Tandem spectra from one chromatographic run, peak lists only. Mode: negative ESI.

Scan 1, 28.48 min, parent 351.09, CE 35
160.95,2
179.03,3
189.02,9
231.18,2
261.21,5
291.12,7
305.07,100
323.19,4

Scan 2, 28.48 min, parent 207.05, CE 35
128.98,22
143.07,19
151.05,5
161.01,100
162.95,38
171.01,7
174.82,4
177.08,7
179.06,14
186.96,10

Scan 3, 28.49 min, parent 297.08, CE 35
113.21,8
179.06,100
202.90,16
207.03,12
213.01,15
232.82,12
234.95,8
237.03,7
251.17,98
279.09,27

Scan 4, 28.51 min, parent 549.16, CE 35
503.23,100

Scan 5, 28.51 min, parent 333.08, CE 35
160.94,4
209.04,3
243.15,4
287.12,100
315.08,3

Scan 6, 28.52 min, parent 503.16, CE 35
160.91,11
179.05,48
221.04,11
262.75,10
323.08,100
341.12,24
383.23,12
412.74,18
413.37,10
457.17,12

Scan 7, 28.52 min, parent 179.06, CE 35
88.93,25
89.98,19
118.70,13
119.87,22
135.86,16
144.03,92
149.61,11
150.93,15
152.08,34
162.01,100

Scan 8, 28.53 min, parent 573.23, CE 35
303.55,3
313.31,2
351.22,3
431.16,2
482.72,3
510.89,3
527.32,100
529.28,5
555.00,5

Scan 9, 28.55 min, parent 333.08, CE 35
160.84,2
208.95,5
242.97,2
287.03,100
289.10,3
315.20,3

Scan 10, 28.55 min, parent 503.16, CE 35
161.04,28
179.01,44
221.07,35
262.99,17
280.85,13
323.13,100
341.07,35
413.09,23
457.23,10
484.74,17

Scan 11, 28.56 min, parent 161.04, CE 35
72.88,22
82.94,25
84.93,22
88.99,31
96.99,27
100.95,77
112.99,58
130.93,100
132.98,21
142.96,40

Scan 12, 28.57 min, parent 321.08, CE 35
112.94,8
140.90,51
143.04,8
158.93,15
178.90,100
275.10,63
277.21,14
290.97,12
293.10,8
303.24,22

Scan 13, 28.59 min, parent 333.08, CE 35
161.05,4
242.97,2
287.03,100
289.01,3
315.07,4

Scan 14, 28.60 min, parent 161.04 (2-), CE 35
72.85,26
80.92,14
84.87,20
88.94,28
96.98,27
100.94,46
113.00,100
115.00,22
131.09,74
143.00,72

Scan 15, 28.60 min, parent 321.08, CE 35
113.04,14
140.98,67
142.95,13
159.08,16
161.10,8
179.00,100
243.07,10
275.09,74
277.18,13
303.08,16

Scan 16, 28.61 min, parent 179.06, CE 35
89.40,77
90.03,45
101.90,25
108.95,46
120.06,45
131.79,69
143.93,100
152.02,40
162.08,81
162.97,40

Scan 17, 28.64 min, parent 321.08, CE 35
100.92,8
118.84,11
140.96,58
143.00,13
160.88,18
178.92,100
275.15,69
277.04,9
293.08,7
302.97,29

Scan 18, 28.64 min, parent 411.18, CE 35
201.92,3
231.93,5
261.99,3
291.98,11
321.49,2
322.13,23
352.10,9
365.28,87
366.23,100

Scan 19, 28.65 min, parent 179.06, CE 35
89.08,49
90.03,42
93.10,25
99.74,43
113.87,29
136.01,100
143.98,47
151.11,34
151.77,37
162.07,54

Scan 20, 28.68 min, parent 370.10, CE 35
323.15,64
324.16,100

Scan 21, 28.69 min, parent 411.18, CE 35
202.04,3
232.04,6
292.02,13
322.00,26
351.99,6
365.24,83
366.28,100

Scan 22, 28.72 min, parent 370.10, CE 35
323.22,27
324.13,100

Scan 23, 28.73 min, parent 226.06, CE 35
112.09,2
153.95,5
155.10,2
164.34,3
166.01,3
179.82,100
182.13,7
198.15,4

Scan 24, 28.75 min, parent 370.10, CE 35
323.09,13
324.20,100

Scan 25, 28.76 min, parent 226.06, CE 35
138.96,4
164.25,2
178.92,20
179.91,100
182.07,6
196.14,3

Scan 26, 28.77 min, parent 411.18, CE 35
231.96,5
262.10,2
292.03,8
322.06,19
352.04,7
365.24,93
366.22,100

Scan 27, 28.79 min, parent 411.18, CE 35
365.19,100

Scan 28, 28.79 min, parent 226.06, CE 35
179.04,19
179.99,100
181.91,6

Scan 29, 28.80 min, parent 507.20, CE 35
279.08,28
345.38,32
357.34,28
365.25,79
399.39,27
417.33,100
418.44,56
461.31,81
463.19,27
489.18,39

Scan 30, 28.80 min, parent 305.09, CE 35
124.99,31
142.95,84
161.03,64
215.13,31
233.08,22
245.17,24
259.05,34
261.17,27
275.21,22
287.04,100

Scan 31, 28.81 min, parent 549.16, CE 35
352.19,4
388.30,7
446.82,4
460.18,4
461.48,4
488.33,4
503.38,12
504.39,100
505.99,7
533.15,8

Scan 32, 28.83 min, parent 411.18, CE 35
365.20,100

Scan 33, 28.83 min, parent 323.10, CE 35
100.92,29
112.99,36
142.96,25
160.91,100
178.97,18
203.08,12
220.98,18
233.00,78
277.10,34
305.17,51

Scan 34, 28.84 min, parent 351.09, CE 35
179.02,2
189.04,10
261.08,3
291.18,4
305.07,100
315.09,2
323.18,5

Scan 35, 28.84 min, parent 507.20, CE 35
327.24,18
345.38,47
365.15,52
417.30,100
447.19,41
448.85,21
460.80,43
461.62,26
472.02,25
489.23,73

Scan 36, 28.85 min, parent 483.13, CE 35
161.00,27
179.08,36
263.04,12
303.11,22
321.20,7
322.93,10
331.17,7
341.06,100
392.95,7
437.23,8

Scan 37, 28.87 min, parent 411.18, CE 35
365.21,100

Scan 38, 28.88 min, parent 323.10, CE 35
100.99,23
112.91,30
143.00,20
160.93,100
178.98,18
203.11,14
221.08,15
233.09,65
277.15,32
305.16,39

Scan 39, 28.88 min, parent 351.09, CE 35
142.98,3
179.04,4
189.06,7
261.07,2
291.03,5
305.04,100
323.14,4

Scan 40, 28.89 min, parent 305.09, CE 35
112.93,30
124.98,38
127.02,28
142.99,100
161.10,39
179.03,27
214.98,38
259.18,33
275.00,36
287.06,73

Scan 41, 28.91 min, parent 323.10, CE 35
100.93,22
112.99,35
143.00,28
160.91,100
178.97,19
203.08,12
221.12,14
233.02,74
277.15,29
305.12,41

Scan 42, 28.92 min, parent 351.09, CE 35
171.08,2
189.09,8
261.08,3
291.14,5
305.08,100
323.08,4

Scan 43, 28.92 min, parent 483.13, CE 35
160.94,18
179.02,25
221.11,11
263.02,14
303.06,11
321.20,6
331.21,19
341.05,100
437.10,8
464.94,6

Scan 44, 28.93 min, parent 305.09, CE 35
112.97,51
124.94,54
126.92,28
142.99,100
160.97,55
178.90,35
197.00,34
215.07,43
259.04,34
287.17,73

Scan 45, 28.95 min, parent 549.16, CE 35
503.30,100

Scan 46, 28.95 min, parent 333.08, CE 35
160.91,2
208.98,2
287.01,100

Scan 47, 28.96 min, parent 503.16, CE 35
161.00,27
179.12,22
220.95,22
280.95,17
323.12,100
341.07,19
405.47,8
412.99,29
457.18,16
485.24,22

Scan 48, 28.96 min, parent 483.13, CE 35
161.04,29
178.84,28
220.91,8
262.92,12
303.16,15
331.13,16
341.16,100
393.10,7
437.11,10
447.14,7

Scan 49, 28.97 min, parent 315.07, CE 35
108.88,7
134.95,11
151.22,9
151.99,27
152.93,100
163.06,10
164.94,14
224.99,12
269.11,9
297.05,5

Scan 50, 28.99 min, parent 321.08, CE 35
100.97,5
112.94,5
141.05,41
143.08,7
160.96,7
178.94,100
261.19,5
275.12,28
277.20,5
303.10,8

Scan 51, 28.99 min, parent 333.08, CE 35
125.01,3
160.98,3
208.89,3
287.07,100
289.19,2
315.08,2

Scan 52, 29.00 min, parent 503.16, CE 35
161.04,28
179.00,34
221.11,22
262.87,11
281.02,13
323.22,100
341.19,36
383.20,14
391.28,8
413.02,21

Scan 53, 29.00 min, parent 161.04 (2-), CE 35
70.93,23
73.06,30
82.91,27
84.92,26
86.96,21
88.92,44
100.93,69
112.98,100
130.96,99
142.91,44

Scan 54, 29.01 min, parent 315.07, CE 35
107.91,7
108.90,10
134.96,8
151.02,6
151.95,38
153.02,100
163.04,15
165.00,16
225.03,8
269.05,5

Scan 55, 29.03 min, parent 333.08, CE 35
160.94,3
209.04,3
287.01,100
288.99,2

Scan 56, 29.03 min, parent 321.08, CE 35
101.04,5
112.97,10
140.97,41
143.09,8
158.98,9
161.03,8
179.02,100
275.10,37
277.02,10
303.19,10

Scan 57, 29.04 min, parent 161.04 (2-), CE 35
71.01,12
72.82,16
87.03,22
88.92,58
97.02,12
100.82,68
113.02,75
114.95,31
131.01,100
142.93,20

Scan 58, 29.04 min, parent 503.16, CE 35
160.89,49
178.85,44
221.08,29
280.96,9
323.17,100
341.22,37
413.15,29
441.25,9
459.17,9
485.31,12

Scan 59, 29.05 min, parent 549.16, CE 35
177.05,3
369.92,3
376.34,4
386.90,4
388.13,15
418.01,4
490.25,6
503.49,24
504.39,100
506.30,8

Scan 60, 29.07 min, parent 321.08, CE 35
113.06,9
140.92,48
142.95,10
158.96,9
160.99,7
179.01,100
230.98,5
275.07,51
277.03,7
303.17,15

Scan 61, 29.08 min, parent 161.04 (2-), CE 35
74.88,19
82.93,43
85.02,27
96.89,42
100.77,72
112.95,83
114.81,22
130.90,100
133.09,38
143.00,42

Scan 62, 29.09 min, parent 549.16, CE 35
306.14,5
369.88,5
388.22,12
442.13,11
460.39,16
466.59,5
488.37,5
489.14,5
504.27,100
528.04,9

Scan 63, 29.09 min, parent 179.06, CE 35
79.97,20
88.96,41
90.16,34
107.18,19
118.98,70
135.99,82
144.06,75
150.15,29
162.04,100
163.12,35

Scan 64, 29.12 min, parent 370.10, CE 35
323.16,23
324.11,100

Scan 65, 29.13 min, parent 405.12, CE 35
178.94,29
224.87,24
255.12,17
259.16,15
283.26,28
313.01,14
345.23,19
359.21,100
362.72,16
387.24,50

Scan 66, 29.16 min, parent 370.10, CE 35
323.16,53
324.14,100

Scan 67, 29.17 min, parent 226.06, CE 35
89.74,2
179.11,32
179.96,100
208.14,4

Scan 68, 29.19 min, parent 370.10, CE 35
323.13,33
324.14,100

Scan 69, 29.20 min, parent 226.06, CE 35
153.90,3
178.96,28
179.98,100
182.03,15

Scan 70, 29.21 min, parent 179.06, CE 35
88.99,27
89.83,14
100.85,39
114.04,51
118.98,41
131.77,30
144.02,62
152.08,21
162.00,100
162.97,65

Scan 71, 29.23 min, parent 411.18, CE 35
364.54,4
365.27,100

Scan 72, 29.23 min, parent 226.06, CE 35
154.12,3
178.91,14
179.92,100
182.15,5
197.99,3

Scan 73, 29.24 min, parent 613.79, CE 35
267.24,34
433.24,27
450.99,53
479.07,44
492.62,38
499.34,33
523.32,47
569.29,100
595.27,40
596.07,46

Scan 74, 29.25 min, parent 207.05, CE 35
86.90,8
128.92,25
142.85,21
151.14,8
160.92,100
162.95,79
177.14,10
178.96,18
189.05,14
192.04,7

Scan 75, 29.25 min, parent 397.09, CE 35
273.43,2
277.47,2
301.11,4
307.26,42
323.12,100
337.16,5
350.97,74
379.17,6

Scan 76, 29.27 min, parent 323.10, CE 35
100.98,19
112.97,30
143.05,22
160.93,100
179.02,16
221.15,17
233.11,79
235.14,13
277.14,31
305.13,35

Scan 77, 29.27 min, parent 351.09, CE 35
143.03,3
171.08,5
178.95,2
189.09,12
261.11,6
291.17,9
305.05,100
323.28,4

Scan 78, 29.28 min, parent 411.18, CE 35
231.12,3
365.21,100
381.11,2
393.20,3

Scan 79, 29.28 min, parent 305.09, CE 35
100.99,27
124.96,46
142.98,89
161.03,57
215.07,31
231.11,24
245.02,34
259.15,26
261.14,23
287.19,100

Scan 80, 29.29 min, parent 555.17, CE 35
377.19,10
393.25,6
419.18,100
437.12,7
465.24,11
467.27,8
491.02,12
508.25,9
509.02,6
537.08,18

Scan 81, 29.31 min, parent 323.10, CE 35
100.97,24
112.97,38
142.95,35
160.97,100
178.98,17
202.98,13
221.06,12
232.99,92
277.01,28
305.17,39

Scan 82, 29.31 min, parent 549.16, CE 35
459.34,4
489.23,3
503.25,100

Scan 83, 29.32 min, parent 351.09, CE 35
127.05,2
143.01,3
171.00,7
178.99,5
189.07,13
231.07,2
261.05,4
275.05,3
291.20,11
305.10,100

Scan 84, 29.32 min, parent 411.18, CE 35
303.17,2
305.15,3
365.15,100

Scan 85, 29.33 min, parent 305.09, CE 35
112.93,39
124.99,36
142.98,85
161.11,46
215.03,30
245.09,40
259.06,41
260.98,35
275.08,35
287.06,100

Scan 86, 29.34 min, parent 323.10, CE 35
100.96,25
113.00,32
142.99,35
160.92,100
179.05,19
203.09,12
220.94,16
233.00,76
277.08,29
305.12,37

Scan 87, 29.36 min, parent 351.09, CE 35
127.06,3
143.11,3
171.07,10
178.94,3
189.09,13
261.06,6
291.17,10
305.06,100
323.19,5
333.09,2

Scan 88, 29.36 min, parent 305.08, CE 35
112.99,30
125.02,46
142.88,100
160.95,47
179.01,27
215.10,53
245.15,25
258.99,36
275.15,49
287.15,62

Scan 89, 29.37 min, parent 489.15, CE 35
203.08,10
245.16,3
327.12,15
337.11,4
341.18,3
365.27,100
369.11,38
393.20,4
399.22,9
445.30,4

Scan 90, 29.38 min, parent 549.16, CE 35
386.74,5
459.17,3
503.29,100
531.28,4

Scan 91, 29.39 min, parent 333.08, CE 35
125.02,2
161.00,3
287.02,100
288.98,3
305.06,3
315.27,2

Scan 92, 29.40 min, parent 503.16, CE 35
160.96,34
179.01,12
221.04,40
262.69,14
280.85,13
323.18,100
340.71,13
341.32,25
413.34,19
443.43,19

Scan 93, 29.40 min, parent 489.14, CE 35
203.10,8
245.21,4
319.13,4
326.97,27
337.10,4
365.24,100
369.13,35
381.16,3
399.22,11
445.35,4

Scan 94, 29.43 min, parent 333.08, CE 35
124.89,2
208.98,2
287.03,100
289.01,3

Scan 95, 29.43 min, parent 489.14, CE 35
203.16,9
245.19,4
319.26,3
327.08,15
337.11,5
365.25,100
369.24,42
381.19,3
399.06,11
445.36,5

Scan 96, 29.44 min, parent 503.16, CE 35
160.89,41
179.08,25
221.13,24
251.13,9
281.09,9
323.08,100
341.14,23
383.38,11
413.20,20
485.27,13

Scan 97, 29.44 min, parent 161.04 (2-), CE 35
58.99,18
70.93,16
75.13,14
82.79,20
96.55,25
100.75,100
113.00,85
114.82,27
130.91,63
142.89,48

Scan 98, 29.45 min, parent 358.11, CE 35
128.98,16
162.94,3
177.10,22
180.01,100
220.18,12
238.10,97
250.02,6
286.28,3
296.22,4
340.10,9

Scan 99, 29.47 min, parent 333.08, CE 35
208.98,3
269.01,3
287.02,100
289.01,3
314.98,3

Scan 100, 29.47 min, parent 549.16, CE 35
234.04,4
343.24,4
388.26,5
390.25,4
454.49,5
458.24,5
460.26,4
504.23,100
531.76,6
540.81,6

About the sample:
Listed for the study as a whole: food metagenome, blank sample
Acquired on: LTQ-FT (Thermo Fisher Scientific)
Sample: organism: food metagenome; food: Honey
Data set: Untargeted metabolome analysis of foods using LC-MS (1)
